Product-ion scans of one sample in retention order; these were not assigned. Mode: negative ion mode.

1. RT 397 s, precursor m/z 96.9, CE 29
52.8 : 22
96.7 : 1000

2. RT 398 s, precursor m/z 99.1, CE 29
54.7 : 1000
82.0 : 28

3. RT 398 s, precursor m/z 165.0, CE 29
58.6 : 41
59.9 : 41
60.9 : 32
72.9 : 26
73.8 : 152
74.7 : 136
75.8 : 53
84.9 : 59
86.8 : 58
91.8 : 24
92.9 : 78
99.9 : 28
101.0 : 105
101.9 : 1000
102.9 : 226
103.9 : 39
105.0 : 24
105.9 : 25
117.9 : 70
118.9 : 52
119.9 : 87
121.0 : 262
122.0 : 54
131.2 : 27
131.8 : 59
132.9 : 171
133.9 : 43
135.3 : 55
135.9 : 167
136.9 : 727
145.8 : 36
146.9 : 445
148.2 : 73
148.8 : 227
149.9 : 24
165.0 : 124

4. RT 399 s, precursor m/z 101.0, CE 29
76.0 : 1
81.8 : 31
100.8 : 1000

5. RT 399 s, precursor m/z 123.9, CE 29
59.8 : 21
61.6 : 1000
79.2 : 238
79.8 : 555
92.9 : 28
103.9 : 57
104.8 : 114
105.8 : 25
123.8 : 319

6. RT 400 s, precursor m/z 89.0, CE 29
75.9 : 1
85.9 : 1
88.7 : 1000

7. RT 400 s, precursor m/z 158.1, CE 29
112.8 : 15
128.9 : 8
139.1 : 17
158.1 : 1000

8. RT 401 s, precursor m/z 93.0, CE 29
60.8 : 12
72.7 : 13
74.0 : 9
90.1 : 2
92.8 : 1000

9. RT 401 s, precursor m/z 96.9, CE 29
52.7 : 33
96.8 : 1000

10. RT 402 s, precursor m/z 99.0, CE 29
54.7 : 44
98.7 : 1000

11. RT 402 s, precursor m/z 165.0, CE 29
58.7 : 35
59.8 : 48
60.9 : 38
72.7 : 31
73.8 : 130
74.9 : 136
75.8 : 80
83.8 : 22
84.9 : 46
86.7 : 55
92.9 : 86
100.7 : 89
101.8 : 1000
102.8 : 250
103.8 : 50
104.9 : 28
116.9 : 21
117.9 : 49
118.9 : 28
119.8 : 54
120.8 : 142
121.8 : 24
131.9 : 79
133.0 : 171
133.9 : 30
135.3 : 69
136.0 : 247
136.9 : 725
138.1 : 20
145.0 : 29
146.0 : 41
146.8 : 409
148.1 : 45
149.0 : 384
149.9 : 44
164.9 : 174

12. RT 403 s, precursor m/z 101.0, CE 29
72.8 : 10
81.9 : 32
100.9 : 1000

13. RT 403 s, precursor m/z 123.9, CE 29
61.7 : 1000
79.1 : 162
79.7 : 680
91.9 : 26
103.9 : 35
104.9 : 103
105.9 : 30
123.8 : 287

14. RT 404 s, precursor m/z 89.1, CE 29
87.8 : 98
88.8 : 1000

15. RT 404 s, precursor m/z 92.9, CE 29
73.9 : 5
77.9 : 1
92.8 : 1000

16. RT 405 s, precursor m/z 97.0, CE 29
52.7 : 25
96.7 : 1000

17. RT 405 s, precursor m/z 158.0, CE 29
112.8 : 27
129.0 : 7
139.0 : 7
140.9 : 6
158.0 : 1000

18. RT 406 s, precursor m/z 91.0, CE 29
89.0 : 8
90.7 : 1000

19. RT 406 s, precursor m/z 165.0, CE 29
59.7 : 43
60.8 : 64
73.8 : 220
74.8 : 99
75.8 : 49
87.8 : 23
89.9 : 22
92.0 : 23
92.8 : 43
99.8 : 37
100.8 : 83
101.8 : 1000
102.8 : 189
103.9 : 43
104.9 : 33
105.9 : 49
106.8 : 29
114.7 : 51
117.9 : 48
119.0 : 50
119.9 : 132
120.9 : 262
121.9 : 51
131.7 : 76
132.9 : 122
133.9 : 57
135.7 : 274
136.8 : 854
146.0 : 98
146.9 : 356
147.7 : 47
148.8 : 248
149.9 : 41
165.1 : 224

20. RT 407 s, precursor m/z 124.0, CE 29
59.7 : 24
61.6 : 1000
79.0 : 224
79.6 : 694
92.9 : 28
103.9 : 36
104.8 : 114
105.9 : 23
123.9 : 345

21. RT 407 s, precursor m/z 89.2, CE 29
88.8 : 1000

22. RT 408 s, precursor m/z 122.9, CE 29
59.5 : 52
77.7 : 39
79.8 : 26
88.0 : 4
92.0 : 9
92.9 : 3
93.8 : 31
103.8 : 44
104.8 : 46
122.8 : 1000

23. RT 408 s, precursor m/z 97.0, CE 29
52.7 : 23
96.6 : 1000

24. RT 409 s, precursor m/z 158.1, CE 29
112.9 : 17
139.0 : 9
158.0 : 1000

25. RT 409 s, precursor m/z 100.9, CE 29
81.9 : 38
82.9 : 7
100.8 : 1000

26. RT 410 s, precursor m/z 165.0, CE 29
58.8 : 62
59.8 : 44
60.7 : 52
61.9 : 26
73.7 : 141
74.8 : 179
75.7 : 43
83.8 : 40
86.8 : 45
87.8 : 20
92.0 : 52
92.7 : 64
100.1 : 57
101.0 : 99
101.9 : 1000
102.9 : 195
103.9 : 38
106.7 : 22
116.9 : 26
117.8 : 86
120.0 : 78
120.9 : 220
122.0 : 46
131.9 : 119
133.1 : 67
134.0 : 54
134.9 : 36
135.9 : 296
136.9 : 889
137.9 : 23
146.1 : 41
146.8 : 478
147.8 : 38
148.9 : 311
149.9 : 54
164.9 : 240

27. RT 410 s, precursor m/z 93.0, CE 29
72.7 : 11
74.0 : 6
92.8 : 1000

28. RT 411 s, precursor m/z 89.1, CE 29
87.9 : 116
88.8 : 1000

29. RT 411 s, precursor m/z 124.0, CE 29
61.8 : 1000
79.1 : 120
79.7 : 759
91.8 : 25
92.8 : 28
103.9 : 36
104.8 : 108
105.8 : 27
123.9 : 237

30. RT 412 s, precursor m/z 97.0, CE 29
52.7 : 29
96.7 : 1000

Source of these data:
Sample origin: Nicotiana tabacum
Sample: method: LC-MS negative ion mode, Thermo LTQ; strain: White Burley; material: leaf
Title: M-CMV infected Nicotiana tabacum
